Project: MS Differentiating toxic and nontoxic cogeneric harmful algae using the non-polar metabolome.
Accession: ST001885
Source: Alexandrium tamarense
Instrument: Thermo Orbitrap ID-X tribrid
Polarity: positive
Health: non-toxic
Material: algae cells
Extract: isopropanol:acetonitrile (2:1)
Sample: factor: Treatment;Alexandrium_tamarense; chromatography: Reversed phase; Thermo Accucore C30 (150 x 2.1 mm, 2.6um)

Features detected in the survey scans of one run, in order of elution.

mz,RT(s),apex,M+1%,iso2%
828.563,173,6.0e5,-,-
766.583,173,5.4e5,-,-
712.515,173,5.3e5,58,-
785.576,173,5.1e5,-,-
635.467,173,5.0e5,-,-
800.531,173,4.5e5,-,-
1519.958,173,3.6e5,-,-
623.536,173,3.4e5,-,-
988.599,174,2.4e6,58,19
744.541,174,2.3e6,55,-
812.512,174,1.1e6,53,55
850.560,174,1.1e6,-,-
767.586,174,7.0e5,-,-
902.614,174,3.4e5,-,-
1750.036,175,1.1e6,106,59
726.552,175,6.0e5,-,-
696.520,175,4.9e5,48,-
852.557,175,4.5e5,77,-
754.605,175,4.3e5,-,-
808.448,175,4.3e5,-,-
788.567,175,1.3e6,-,-
831.492,175,1.3e6,47,-
830.578,175,1.1e6,53,-
975.667,175,8.9e5,-,-
983.574,175,7.4e5,-,-
1518.955,175,4.4e5,-,-
1000.599,176,8.7e5,46,46
478.389,176,7.7e5,-,-
416.373,176,6.4e5,-,-
458.420,176,4.3e5,-,-
859.458,176,4.1e5,44,-
952.599,176,3.0e6,56,20
854.635,176,2.9e6,48,15
772.573,176,2.3e6,59,12
436.342,176,1.0e6,26,-
958.698,176,8.6e5,51,-
780.493,176,6.6e5,51,-
806.509,176,6.1e5,37,-
896.625,176,4.9e5,71,-
1418.923,176,3.6e5,-,-
875.635,177,8.5e5,45,-
842.554,177,4.2e5,67,-
759.661,177,1.0e6,58,9
825.584,177,5.8e5,41,-
393.298,177,4.3e5,24,-
391.366,178,2.4e6,22,-
413.421,178,1.3e6,27,-
759.743,178,9.6e5,53,-
796.615,178,8.7e5,48,-
506.442,178,8.0e5,41,-
414.442,178,7.6e5,45,-
929.625,178,7.6e5,54,24
442.473,178,7.2e5,31,-
832.572,178,6.2e5,62,-
413.266,178,6.1e5,28,-
427.437,178,3.0e5,-,-
370.381,178,3.0e5,-,-
760.572,178,2.7e6,56,12
871.620,178,1.4e6,66,18
710.578,178,9.0e5,33,-
846.609,178,8.8e5,63,-
492.405,178,4.2e5,35,-
601.444,178,3.8e5,43,-
781.643,178,3.2e5,-,-
624.520,178,3.0e5,-,-
793.487,179,2.0e6,37,12
855.594,179,5.0e5,-,-
1006.698,180,2.7e6,62,17
720.541,180,1.7e6,43,8
1419.927,180,3.3e5,52,-
561.451,180,3.1e5,41,-
1185.863,180,3.0e5,65,-
928.630,180,3.0e5,-,-
732.541,180,1.9e6,47,12
1163.881,180,1.2e6,94,25
958.558,180,1.1e6,46,-
852.599,180,7.3e5,62,-
938.672,180,4.8e5,-,-
833.460,180,4.6e5,-,-
978.703,180,4.3e5,75,-
787.693,180,4.3e5,56,-
1015.662,180,4.0e5,-,-
694.504,180,3.4e5,-,-
1611.984,181,2.1e6,103,61
574.468,181,2.1e6,35,-
706.719,181,1.5e6,50,15
830.614,181,1.5e6,48,18
1228.705,181,9.3e5,72,28
838.527,181,8.9e5,57,-
882.609,181,8.5e5,65,-
896.625,181,5.6e5,81,-
939.675,181,4.8e5,-,-
885.474,181,3.7e5,-,-
1002.615,181,2.7e6,62,20
771.588,181,2.5e6,27,13
633.452,181,1.5e6,55,-
839.542,181,1.3e6,-,-
829.584,181,1.1e6,32,-
746.536,181,8.7e5,41,-
851.563,181,7.6e5,54,-
829.594,181,7.5e5,61,-
1651.021,181,6.5e5,103,56
419.316,181,6.2e5,35,-
795.505,181,5.1e5,-,-
359.258,181,5.1e5,-,-
762.531,181,4.9e5,58,-
331.227,181,4.9e5,-,-
982.698,181,4.6e5,78,-
861.479,181,4.6e5,56,-
1751.053,181,4.5e5,122,93
870.588,181,4.1e5,51,-
1007.860,181,3.1e5,-,-
577.446,181,3.0e5,-,-
824.531,182,2.1e6,45,-
657.513,182,1.3e6,24,-
508.556,182,8.4e5,51,-
854.542,182,7.2e5,57,-
961.511,182,5.9e5,66,-
621.473,182,4.0e5,-,-
842.593,182,3.9e5,66,90
1007.570,182,3.2e5,41,-
736.573,182,2.7e6,52,15
828.598,182,1.2e6,54,38
752.588,182,1.2e6,53,-
796.573,182,8.3e5,49,-
944.625,183,5.2e5,67,-
884.603,183,5.0e5,54,-
744.520,183,4.6e5,-,-
324.326,183,3.9e5,-,-
666.552,183,1.7e6,39,-
756.493,183,1.4e6,53,-
978.615,183,1.3e6,51,-
894.173,183,4.8e5,-,-
879.161,183,4.7e5,-,-
829.486,183,3.5e5,-,-
656.510,184,3.1e6,-,-
684.541,184,2.2e6,53,14
726.588,184,2.0e6,53,19
740.604,184,1.6e6,54,16
830.509,184,9.2e5,53,-
839.600,184,8.8e5,59,-
909.679,184,4.1e5,-,-
661.465,185,1.8e6,27,-
413.266,185,4.3e5,-,-
338.342,185,1.6e6,24,-
793.486,185,1.6e6,50,-
1071.607,185,1.1e6,52,-
312.326,185,6.4e5,-,-
660.505,185,5.1e5,50,-
441.298,185,3.9e5,-,-
868.570,186,1.7e6,56,-
675.677,186,8.2e5,68,-
462.415,186,5.0e5,-,-
708.562,186,1.3e6,47,-
844.594,186,7.4e5,39,-
922.640,186,4.6e5,-,-
628.912,186,3.5e5,-,-
840.543,187,1.0e6,33,-
898.640,187,6.1e5,43,-
792.898,187,4.6e5,-,-
780.353,187,4.1e5,-,-
797.520,187,3.6e5,-,-
790.610,187,3.1e5,-,-
1616.015,188,3.1e6,108,65
1439.022,188,2.4e6,84,63
635.467,188,1.8e6,26,-
173.449,188,1.1e6,-,-
333.242,188,7.3e5,-,-
887.489,188,6.3e5,41,-
884.625,188,5.9e5,71,-
785.576,188,5.2e5,-,-
841.557,188,5.1e5,52,-
760.573,188,4.9e5,-,-
835.476,188,4.6e5,59,-
646.504,188,3.8e5,-,-
938.672,188,3.8e5,88,-
754.562,188,3.6e5,-,-
670.468,188,2.6e6,35,-
1446.954,188,7.2e5,73,52
742.562,188,6.1e5,48,-
627.481,188,3.9e5,-,-
351.268,188,3.7e5,-,-
925.532,188,3.6e5,61,-
826.546,189,1.9e6,55,-
958.570,189,9.6e5,55,-
698.499,189,8.6e5,40,-
740.546,189,6.4e5,44,-
858.540,189,5.2e5,-,-
578.897,189,4.5e5,93,-
832.524,189,2.8e6,54,14
924.656,189,1.7e6,68,-
876.656,189,1.1e6,77,-
831.502,189,4.6e5,69,-
1579.022,189,4.1e5,94,65
843.502,190,6.1e5,53,-
587.410,190,5.3e5,43,-
372.319,190,3.2e5,-,-
686.557,191,2.9e6,42,9
838.546,191,2.4e6,59,18
605.420,191,9.8e5,48,-
436.342,191,8.0e5,40,-
383.400,191,7.9e5,23,-
1028.630,191,4.3e5,-,-
730.583,191,4.2e5,-,-
331.227,191,4.1e5,-,-
778.583,191,3.7e5,-,-
898.544,191,3.2e5,-,-
812.604,191,2.3e6,59,13
787.464,191,1.2e6,47,-
930.645,191,9.6e5,55,28
478.389,191,9.3e5,-,-
832.593,191,8.9e5,58,20
841.579,191,6.5e5,-,-
649.458,191,6.0e5,39,-
809.446,191,5.7e5,27,-
810.540,191,4.6e5,-,-
616.515,191,4.4e5,-,-
579.896,191,4.0e5,-,-
492.405,191,3.4e5,-,-
536.588,191,3.1e5,43,-
664.536,192,1.3e6,46,-
870.588,192,1.2e6,85,-
830.614,192,9.8e5,61,22
1231.815,192,4.7e5,56,-
799.553,192,3.5e5,-,-
818.578,192,2.5e6,56,-
814.583,192,1.9e6,50,-
914.650,192,4.9e5,61,-
1555.021,192,3.2e5,-,-
860.626,192,3.1e5,-,-
738.515,193,1.7e6,46,-
860.605,193,6.1e5,66,-
611.467,193,5.4e5,50,-
906.564,193,5.2e5,-,-
1563.059,193,3.3e5,-,-
1116.668,193,9.7e5,74,-
962.573,193,4.5e5,-,-
1330.885,194,6.0e5,-,-
865.322,194,7.9e5,-,-
879.978,194,7.5e5,-,-
762.589,194,7.1e5,-,-
218.277,194,3.7e5,-,-
1766.182,195,1.4e6,154,74
218.276,195,4.3e5,-,-
866.310,195,4.1e5,-,-
880.994,195,3.9e5,-,-
788.604,196,2.4e6,76,-
838.619,196,2.0e6,80,-
760.573,196,7.2e5,-,-
728.567,196,6.6e5,-,-
377.284,196,7.0e5,-,-
674.520,197,1.4e6,-,-
746.557,198,1.5e6,42,-
388.357,198,9.0e5,-,-
770.557,198,6.7e5,-,-
1851.395,198,4.6e5,-,-
616.515,198,1.9e6,-,-
766.504,198,1.0e6,-,-
778.714,198,9.3e5,-,-
653.441,198,6.7e5,-,-
193.268,198,3.5e5,-,-
1425.006,199,2.9e6,99,52
1181.340,199,7.1e5,-,-
808.524,199,6.1e5,-,-
620.510,199,5.2e5,-,-
779.729,199,5.0e5,-,-
844.630,199,2.5e6,48,30
1566.119,199,2.5e6,115,72
173.448,199,1.9e6,-,-
716.568,199,1.8e6,34,-
855.594,199,1.3e6,-,-
607.436,199,8.9e5,-,-
754.562,199,7.2e5,-,-
767.493,199,4.3e5,-,-
740.546,201,1.3e6,62,-
1400.982,201,1.1e6,101,-
465.514,201,7.0e5,-,-
834.540,201,2.2e6,52,-
816.598,201,2.1e6,52,-
1446.954,201,1.0e6,105,33
698.499,201,8.9e5,69,-
862.542,201,8.9e5,37,-
816.562,201,8.8e5,41,-
630.421,201,7.4e5,-,-
736.513,201,7.2e5,-,-
966.703,201,5.0e5,-,-
745.486,202,1.1e6,40,-
629.418,202,1.0e6,-,-
652.494,202,6.6e5,-,-
928.599,202,6.4e5,-,-
824.646,202,4.8e5,46,-
932.646,202,7.9e5,68,19
903.667,203,2.2e6,64,-
836.604,203,7.7e5,46,-
1068.668,203,6.6e5,83,-
604.551,203,8.4e5,30,-
954.615,203,5.2e5,70,-
712.572,203,3.2e5,-,-
811.497,204,2.2e6,67,16
562.504,204,9.4e5,30,-
833.479,204,5.6e5,61,-
834.573,204,4.6e5,64,-
1185.923,204,4.4e5,75,-
894.944,204,3.5e5,-,-
754.619,204,3.3e5,-,-
441.453,204,2.8e6,29,-
539.428,204,9.4e5,32,-
512.551,204,5.8e5,46,-
734.750,204,3.4e5,63,-
470.504,205,1.9e6,35,-
1212.213,205,1.8e6,85,35
880.928,205,1.5e6,55,14
859.539,205,3.9e5,63,-
442.473,205,2.9e6,29,4
854.584,205,2.0e6,-,-
787.693,205,1.3e6,48,-
616.461,205,4.4e5,39,-
835.641,205,3.6e5,66,-
456.489,205,3.1e5,-,-
748.572,206,1.3e6,56,15
455.468,206,6.6e5,33,-
758.557,206,5.1e5,41,-
576.483,207,3.9e5,41,-
413.266,207,3.6e5,36,-
809.674,207,3.3e5,-,-
629.475,207,3.1e5,-,-
405.213,207,7.2e5,-,-
394.404,207,3.4e5,-,-
492.405,207,3.2e5,-,-
857.625,208,3.0e6,56,16
884.555,208,1.3e6,51,14
832.557,208,1.1e6,65,-
1256.736,208,9.8e5,68,33
780.620,208,7.4e5,44,-
871.533,208,5.9e5,63,-
478.389,208,4.5e5,-,-
631.433,208,4.1e5,46,-
985.637,208,5.0e5,68,-
866.578,209,2.0e6,50,19
780.599,209,1.6e6,43,10
654.509,209,8.5e5,44,17
950.672,209,6.1e5,67,-
894.609,209,3.8e5,53,-
650.536,209,3.8e5,39,-
794.541,209,3.1e5,55,-
943.662,209,1.1e6,51,17
724.572,209,1.0e6,42,16
1164.723,209,6.8e5,60,27
876.656,209,4.9e5,-,-
605.478,209,4.8e5,46,-
856.630,209,4.4e5,-,-
624.462,210,5.4e5,37,-
923.680,210,3.6e5,30,-
870.561,210,3.3e5,41,-
1551.014,210,3.1e6,83,47
787.523,210,2.7e6,15,7
1585.569,210,2.5e6,194,-
812.555,210,1.4e6,41,14
837.584,210,1.2e6,68,19
678.509,210,8.7e5,40,-
854.602,210,7.3e5,45,21
1977.828,210,6.8e5,67,-
690.531,210,6.0e5,45,-
788.526,210,5.7e5,31,-
835.568,210,4.7e5,47,-
638.478,210,4.2e5,44,-
1590.023,210,3.7e5,125,64
844.630,210,3.4e5,-,-
938.708,210,3.0e5,90,-
952.687,211,2.9e6,60,16
1568.041,211,1.7e6,94,54
1977.326,211,6.7e5,78,50
447.347,211,5.0e5,38,-
868.618,211,4.4e5,53,-
800.604,211,3.8e5,-,-
766.547,212,9.7e5,48,-
1210.813,212,7.1e5,82,46
392.288,212,6.2e5,-,-
852.635,212,6.2e5,51,-
1589.047,212,4.6e5,-,-
523.472,212,4.5e5,-,-
922.677,212,4.5e5,-,-
983.574,212,4.0e5,79,-
1587.544,212,3.5e5,114,-
792.562,212,2.5e6,37,14
485.523,212,5.2e5,-,-
622.504,212,3.8e5,-,-
820.594,212,3.7e5,74,-
811.462,213,7.5e5,-,-
674.536,213,3.1e5,37,-
930.615,214,8.5e5,50,-
593.911,214,5.0e5,-,-
446.818,214,4.5e5,-,-
733.592,214,2.2e6,-,-
858.573,214,1.2e6,53,-
872.625,214,1.2e6,80,-
812.604,214,7.8e5,-,-
736.594,214,6.2e5,-,-
842.577,215,2.0e6,60,-
770.593,215,1.1e6,48,-
